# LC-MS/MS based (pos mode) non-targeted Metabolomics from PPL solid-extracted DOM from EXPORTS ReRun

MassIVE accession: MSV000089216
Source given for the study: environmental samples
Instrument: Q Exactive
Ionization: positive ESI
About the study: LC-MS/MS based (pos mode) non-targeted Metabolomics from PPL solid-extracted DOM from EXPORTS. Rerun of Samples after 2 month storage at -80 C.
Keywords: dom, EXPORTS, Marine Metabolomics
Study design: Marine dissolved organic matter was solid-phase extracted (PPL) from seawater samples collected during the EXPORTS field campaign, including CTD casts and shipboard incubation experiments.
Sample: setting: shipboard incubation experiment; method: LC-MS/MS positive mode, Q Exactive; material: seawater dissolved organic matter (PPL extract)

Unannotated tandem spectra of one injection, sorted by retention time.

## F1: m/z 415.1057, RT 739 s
357.147, 100
80.948, 23
82.945, 8
303.346, 6
398.171, 5
252.769, 3
111.054, 3

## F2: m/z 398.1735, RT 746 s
357.147, 100
217.794, 21
217.821, 11
398.172, 5
303.314, 5
327.303, 4

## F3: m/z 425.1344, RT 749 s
357.147, 100
216.962, 17
216.988, 14
398.173, 5
357.096, 4
303.315, 4
104.093, 3
357.186, 2

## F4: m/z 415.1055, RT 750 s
357.147, 100
80.948, 24
82.945, 10
90.977, 7
89.915, 4
213.840, 4
50.078, 3

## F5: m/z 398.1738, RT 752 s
357.148, 100
217.019, 33
216.992, 23
303.325, 12
357.103, 8
74.097, 7
129.928, 5

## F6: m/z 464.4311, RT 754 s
74.097, 100
217.816, 43
357.146, 22
303.325, 9
157.160, 7
163.196, 6
70.089, 6
241.256, 5

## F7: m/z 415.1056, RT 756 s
357.147, 100
80.948, 27
82.945, 19
90.977, 6
101.878, 5
157.016, 4

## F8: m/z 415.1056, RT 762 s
357.147, 100
80.948, 22
82.945, 13
73.047, 5
224.963, 5
90.977, 5
344.974, 5
89.894, 4
54.951, 3

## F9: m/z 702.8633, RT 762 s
226.951, 100
90.977, 61
158.964, 57
89.060, 9
390.299, 6
69.991, 5
217.881, 4
144.945, 4

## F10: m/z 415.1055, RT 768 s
357.147, 100
80.948, 31
220.867, 10
82.945, 9
90.977, 7
148.183, 4

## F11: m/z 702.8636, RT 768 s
226.952, 100
90.977, 68
158.964, 60
371.163, 16
89.060, 6
425.396, 6
596.475, 6
184.843, 6
192.164, 6
129.987, 6
50.934, 5
88.979, 5

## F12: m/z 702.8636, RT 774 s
226.951, 100
90.977, 80
158.964, 67
371.162, 13
517.382, 6
362.930, 6
434.823, 5
526.604, 5
171.123, 5
80.006, 5

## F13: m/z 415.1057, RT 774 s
357.147, 100
80.948, 25
82.945, 13
91.058, 7
74.097, 6
90.977, 6
405.049, 5
80.953, 5
304.794, 5

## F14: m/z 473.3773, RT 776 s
74.097, 100
357.147, 28
80.948, 22
57.071, 15
303.320, 14
82.946, 7
353.358, 6
291.915, 6
100.106, 5

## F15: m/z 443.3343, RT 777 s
443.335, 100
217.035, 24
217.061, 11
385.178, 9
303.337, 6
80.949, 4
164.156, 3
180.215, 3
55.932, 3

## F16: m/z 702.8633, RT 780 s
226.951, 100
90.977, 84
158.964, 71
129.988, 13
371.164, 13
362.922, 6
229.110, 5
158.022, 5
72.099, 5
74.064, 4

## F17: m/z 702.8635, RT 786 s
226.951, 100
90.977, 70
158.964, 57
371.162, 9
129.988, 6
89.060, 5
294.939, 5
362.924, 4
445.305, 4
50.933, 3

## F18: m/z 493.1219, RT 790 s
357.147, 100
303.317, 12
398.172, 5
83.968, 4
306.826, 4
462.100, 4
343.246, 4
198.840, 4
105.979, 4
77.056, 4
303.352, 4
105.032, 4

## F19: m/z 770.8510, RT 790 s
226.952, 100
90.977, 63
158.964, 58
362.925, 11
371.165, 10
652.025, 6
129.988, 5
58.973, 5

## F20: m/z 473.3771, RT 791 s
74.097, 100
357.145, 26
80.948, 15
303.342, 12
57.071, 9
82.945, 8
470.891, 7

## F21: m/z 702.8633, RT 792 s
226.952, 100
90.977, 71
158.964, 68
371.161, 10
129.987, 7
225.181, 7
362.928, 7
226.928, 6
466.117, 5
529.931, 4
414.904, 4
124.045, 3
99.001, 3

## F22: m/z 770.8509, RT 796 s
226.951, 100
90.977, 71
158.964, 61
217.049, 20
217.076, 20
303.329, 13
371.160, 10
362.925, 7
129.987, 6
226.118, 5
768.249, 5
448.233, 4
399.662, 4
80.957, 4
156.843, 4

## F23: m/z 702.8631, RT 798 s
226.951, 100
90.977, 68
158.964, 62
371.163, 9
89.060, 4
362.928, 4
365.832, 4
314.032, 3
607.880, 3
434.422, 3
60.073, 3
89.954, 3

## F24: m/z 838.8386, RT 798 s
226.952, 100
158.964, 51
90.977, 45
362.926, 21
129.987, 13
404.743, 7
294.939, 7
162.074, 6
175.908, 6
86.961, 5
119.835, 5

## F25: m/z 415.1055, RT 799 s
357.146, 100
80.948, 26
82.945, 21
90.977, 12
224.073, 11
218.917, 7
91.058, 7
51.992, 7
254.930, 6
125.971, 6
305.846, 6
150.056, 5

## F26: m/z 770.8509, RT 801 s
226.951, 100
90.977, 67
158.964, 61
217.072, 33
371.163, 11
217.046, 10
362.927, 8
303.348, 7
129.988, 7
303.315, 7
265.962, 6
74.097, 5
640.284, 4
102.873, 4
706.255, 4
89.905, 4

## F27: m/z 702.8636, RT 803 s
226.951, 100
90.977, 75
158.964, 58
217.074, 29
371.161, 8
362.926, 6
303.343, 5
176.957, 3
301.175, 3
89.060, 3
265.207, 3
294.938, 3
80.948, 3

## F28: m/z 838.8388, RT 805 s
226.952, 100
217.112, 55
158.964, 55
90.977, 50
362.924, 14
303.317, 9
303.349, 8
430.914, 8
371.162, 8
294.939, 6
333.107, 6
129.987, 6

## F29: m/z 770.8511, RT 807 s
226.951, 100
90.977, 52
158.964, 52
219.996, 13
371.164, 11
226.927, 8
362.927, 7
129.988, 6
439.153, 5
294.939, 5
392.711, 4
750.197, 4
364.951, 4
369.231, 4
84.874, 4
106.933, 4
117.076, 4
216.921, 4

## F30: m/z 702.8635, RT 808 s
226.952, 100
90.977, 66
158.964, 54
217.056, 24
371.162, 9
129.988, 7
303.321, 7
217.082, 6
362.927, 5
400.775, 4
574.186, 3

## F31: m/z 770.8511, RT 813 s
226.951, 100
90.977, 70
158.964, 63
218.198, 13
362.923, 11
218.223, 10
371.162, 10
129.987, 5
128.067, 4
303.341, 4
391.268, 4
246.972, 4
710.907, 4
66.066, 4
430.916, 3
447.829, 3

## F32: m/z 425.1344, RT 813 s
357.146, 100
218.933, 17
218.907, 10
258.902, 5
237.198, 5
87.027, 4
56.953, 4
169.830, 4

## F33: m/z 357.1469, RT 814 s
357.147, 100
216.957, 13
216.983, 12
303.344, 5
303.312, 4
73.047, 3
59.007, 3
229.238, 3
59.011, 3
354.728, 2
82.945, 2
88.915, 2

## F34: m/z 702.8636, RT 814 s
226.952, 100
90.977, 73
158.964, 65
371.162, 8
362.927, 4
129.987, 4
156.174, 3
114.881, 3
129.998, 3
165.208, 3

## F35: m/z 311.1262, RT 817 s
142.939, 100
311.126, 44
217.013, 10
216.987, 5
303.319, 3

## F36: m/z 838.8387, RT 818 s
226.951, 100
158.964, 51
90.977, 46
362.927, 20
371.162, 9
294.938, 7
430.913, 6
155.852, 5
92.106, 5
86.945, 5
231.805, 5

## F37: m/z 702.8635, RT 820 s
226.951, 100
90.977, 75
158.964, 57
218.078, 17
156.175, 8
362.924, 7
371.159, 6
303.330, 4
129.988, 3
433.684, 3
112.036, 3
115.940, 3
137.094, 2

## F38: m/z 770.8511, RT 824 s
226.951, 100
158.964, 71
90.977, 67
362.924, 14
129.987, 6
371.161, 5
280.943, 4
430.914, 4
357.095, 4
66.935, 4
564.496, 4

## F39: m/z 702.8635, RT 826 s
226.952, 100
90.977, 64
158.964, 63
156.176, 13
371.163, 7
129.987, 5
362.924, 4
157.179, 3
89.060, 3
199.196, 3
156.150, 3
82.950, 2

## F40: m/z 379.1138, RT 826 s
311.126, 100
142.938, 57
303.332, 8
54.062, 5

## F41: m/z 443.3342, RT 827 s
443.335, 100
217.790, 15
217.817, 11
303.342, 5
205.250, 4
51.985, 3

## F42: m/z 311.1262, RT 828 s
142.939, 100
311.126, 53
216.992, 27
217.018, 8
303.322, 8
238.975, 4
133.141, 4

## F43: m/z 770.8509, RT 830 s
226.951, 100
90.977, 68
158.964, 52
362.926, 9
371.162, 7
224.080, 5
430.911, 4
294.939, 4
639.567, 3
743.190, 3
734.410, 3
119.100, 3
216.137, 3
245.726, 3

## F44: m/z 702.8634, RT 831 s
226.951, 100
90.977, 82
158.964, 65
156.175, 15
219.000, 8
371.163, 6
218.974, 6
362.927, 5
157.178, 5
226.977, 4
129.988, 3
76.899, 3
77.946, 2

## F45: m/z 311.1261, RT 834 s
142.939, 100
311.126, 54
303.334, 15
184.889, 6
53.057, 4

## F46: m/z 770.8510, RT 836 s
226.951, 100
90.977, 61
158.964, 59
362.926, 7
371.160, 7
129.988, 5
294.939, 4
677.606, 3
304.870, 3
262.889, 3
676.142, 3
170.967, 3
134.962, 3

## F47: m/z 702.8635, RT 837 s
226.951, 100
90.977, 59
158.964, 49
371.163, 10
362.926, 5
80.948, 4
218.990, 4
216.922, 3
294.939, 3

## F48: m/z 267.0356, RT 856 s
73.047, 100
91.058, 65
203.882, 50
219.877, 45
67.935, 42
252.984, 31
267.033, 30
51.941, 28
265.021, 23
220.884, 23
261.886, 22

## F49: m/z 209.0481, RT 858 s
209.047, 100
125.082, 49
203.938, 25
155.975, 22
207.033, 19
167.055, 16
194.997, 16
91.058, 15
193.018, 15
73.048, 12
115.073, 12
192.982, 10

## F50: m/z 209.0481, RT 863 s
209.048, 100
125.083, 37
207.033, 20
194.996, 16
167.055, 16
155.975, 13
192.982, 12
193.018, 11
91.058, 10
203.939, 9
73.047, 8
109.962, 7
105.992, 6

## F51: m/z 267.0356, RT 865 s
91.058, 100
73.047, 88
67.935, 80
203.881, 69
219.876, 56
229.003, 26
261.886, 25
51.941, 25

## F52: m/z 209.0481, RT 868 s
209.047, 100
203.939, 42
207.033, 27
113.964, 24
125.082, 20
72.938, 18
155.975, 14
194.996, 14
117.960, 13
67.936, 12
191.000, 12
135.970, 12
193.017, 12
57.071, 12
185.928, 10
203.882, 9
73.047, 9
98.853, 8

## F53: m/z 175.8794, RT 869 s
134.853, 100
131.000, 28
152.939, 19
152.863, 13
149.010, 12
82.053, 10
57.071, 9
175.879, 9
92.901, 8
151.938, 7
135.079, 7
170.949, 6
93.901, 5
95.061, 4
94.066, 4
148.027, 4
134.928, 3
89.964, 3

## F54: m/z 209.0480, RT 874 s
209.047, 100
203.938, 35
117.960, 27
155.974, 22
207.032, 21
167.055, 15
185.926, 15
73.047, 15
203.882, 15
91.058, 11
57.071, 11
68.050, 10
181.926, 9
125.082, 9
82.952, 8

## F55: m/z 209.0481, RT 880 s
209.047, 100
117.959, 37
203.938, 34
203.881, 23
207.033, 23
155.974, 22
185.928, 18
73.047, 15
82.053, 14
67.936, 13
103.131, 12
129.152, 11
57.071, 10

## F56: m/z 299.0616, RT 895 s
285.027, 100
299.060, 81
219.873, 73
268.997, 35
283.029, 28
63.948, 20
67.013, 18
69.990, 18

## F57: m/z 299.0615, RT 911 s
299.061, 100
285.029, 93
268.996, 28
223.091, 25
223.112, 21
91.058, 20
73.047, 16
198.774, 14
181.894, 14

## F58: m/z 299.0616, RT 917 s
285.029, 100
299.062, 91
223.098, 31
73.047, 31
268.995, 30
91.058, 18

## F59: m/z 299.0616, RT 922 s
299.063, 100
285.029, 89
221.748, 39
91.058, 24
268.996, 24
221.770, 23
73.047, 19
195.085, 14
64.937, 12

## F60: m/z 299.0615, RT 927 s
299.062, 100
285.028, 68
268.996, 30
224.771, 25
73.047, 23
91.058, 16
227.041, 13

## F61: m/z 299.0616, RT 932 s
299.062, 100
285.030, 76
219.874, 65
91.058, 34
224.887, 18
283.027, 15

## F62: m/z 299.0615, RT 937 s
285.027, 100
299.061, 92
91.057, 21
268.997, 18
151.980, 15
66.939, 15
60.942, 14

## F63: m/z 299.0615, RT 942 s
299.062, 100
285.029, 78
219.873, 68
268.996, 48
73.047, 18

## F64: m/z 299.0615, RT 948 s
285.029, 100
299.062, 74
268.997, 37
219.883, 32
219.858, 24
72.006, 15
91.058, 15
104.881, 13

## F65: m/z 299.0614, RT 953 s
285.029, 100
299.062, 78
219.883, 51
268.997, 34
91.058, 21
198.788, 17
240.942, 17

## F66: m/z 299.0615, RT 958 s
285.028, 100
299.061, 88
268.996, 27
91.057, 23
217.974, 16
64.909, 13
